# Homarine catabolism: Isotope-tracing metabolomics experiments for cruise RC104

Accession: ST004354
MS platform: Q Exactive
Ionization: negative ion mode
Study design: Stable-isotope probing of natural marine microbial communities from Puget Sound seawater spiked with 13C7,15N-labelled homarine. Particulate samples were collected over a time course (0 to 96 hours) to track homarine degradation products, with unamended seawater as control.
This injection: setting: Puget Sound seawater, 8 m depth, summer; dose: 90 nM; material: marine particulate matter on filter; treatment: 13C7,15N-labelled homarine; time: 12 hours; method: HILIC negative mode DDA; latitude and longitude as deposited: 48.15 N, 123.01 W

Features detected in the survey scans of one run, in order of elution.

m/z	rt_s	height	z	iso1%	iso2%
61.115	4	6.5e4	-	-	-
61.017	5	4.0e4	-	-	-
63.991	5	3.7e4	-	-	-
61.115	9	8.6e4	-	-	-
94.964	10	7.1e4	-	-	-
337.330	11	1.6e4	-	-	-
132.867	14	1.3e4	-	-	-
250.036	17	1.4e4	-	-	-
148.062	21	1.6e4	-	-	-
108.038	21	1.5e4	-	-	-
61.003	21	1.5e4	-	-	-
61.020	21	1.2e4	-	-	-
61.017	24	6.5e4	-	-	-
62.984	25	1.4e4	-	-	-
61.017	28	8.7e4	-	-	-
115.050	32	1.9e4	-	-	-
67.029	33	1.8e4	-	-	-
61.026	34	2.2e4	-	-	-
95.060	34	1.9e4	-	-	-
157.009	34	1.5e4	-	-	-
135.035	34	1.3e4	-	-	-
167.952	36	1.5e4	-	-	-
61.017	37	8.8e4	-	-	-
84.008	37	7.6e4	-	-	-
212.131	37	5.1e4	-	-	-
189.077	37	4.1e4	-	-	-
92.032	37	3.0e4	-	-	-
212.236	37	2.8e4	-	-	-
302.023	37	2.7e4	-	-	-
119.035	37	1.7e4	-	-	-
117.045	37	1.7e4	-	-	-
101.034	37	1.5e4	-	-	-
204.912	40	4.0e4	-	-	-
150.066	41	9.3e4	-	-	-
110.035	41	8.9e4	-	-	-
171.067	41	8.1e4	-	-	-
157.051	41	8.1e4	-	-	-
159.067	41	7.0e4	-	-	-
162.066	41	6.8e4	-	-	-
108.055	41	6.7e4	-	-	-
96.055	41	6.6e4	-	-	-
134.071	41	5.5e4	-	-	-
146.071	41	5.0e4	-	-	-
121.040	41	4.4e4	-	-	-
135.066	41	4.0e4	-	-	-
161.082	41	3.9e4	-	-	-
135.055	41	2.9e4	-	-	-
119.060	41	2.9e4	-	-	-
123.066	41	2.7e4	-	-	-
84.027	41	2.6e4	-	-	-
158.071	41	2.4e4	-	-	-
61.014	41	2.4e4	-	-	-
156.056	41	2.2e4	-	-	-
139.050	41	1.9e4	-	-	-
142.040	41	1.8e4	-	-	-
128.034	41	1.3e4	-	-	-
93.008	42	5.4e4	-	-	-
173.082	42	5.3e4	-	-	-
144.056	42	5.3e4	-	-	-
116.024	42	3.7e4	-	-	-
160.051	42	2.5e4	-	-	-
174.078	42	2.5e4	-	-	-
119.024	42	2.4e4	-	-	-
76.003	42	2.3e4	-	-	-
164.082	42	2.2e4	-	-	-
89.013	42	1.9e4	-	-	-
93.045	42	1.6e4	-	-	-
211.279	43	7.2e4	-	-	-
212.874	43	7.1e4	-	-	-
61.036	43	6.0e4	-	-	-
186.078	44	8.4e4	-	-	-
76.987	44	8.4e4	-	-	-
65.997	44	8.2e4	-	-	-
97.039	44	7.0e4	-	-	-
69.008	44	4.1e4	-	-	-
84.019	44	4.0e4	-	-	-
98.035	44	3.3e4	-	-	-
74.023	44	3.1e4	-	-	-
117.019	44	2.8e4	-	-	-
184.062	44	2.4e4	-	-	-
158.046	44	2.4e4	-	-	-
273.917	44	2.2e4	-	-	-
134.059	44	2.0e4	-	-	-
115.014	44	1.7e4	-	-	-
294.179	44	1.7e4	-	-	-
61.016	46	5.4e4	-	-	-
211.066	46	1.4e4	-	-	-
96.961	46	1.2e4	-	-	-
61.018	47	6.6e4	-	-	-
212.018	47	4.6e4	-	-	-
212.132	47	4.0e4	-	-	-
121.028	47	2.5e4	-	-	-
313.909	47	1.5e4	-	-	-
236.124	47	1.4e4	-	-	-
61.002	49	2.2e4	-	-	-
152.034	49	1.7e4	-	-	-
265.157	49	1.4e4	-	-	-
147.066	50	8.8e4	-	-	-
108.019	50	8.2e4	-	-	-
125.034	50	6.3e4	-	-	-
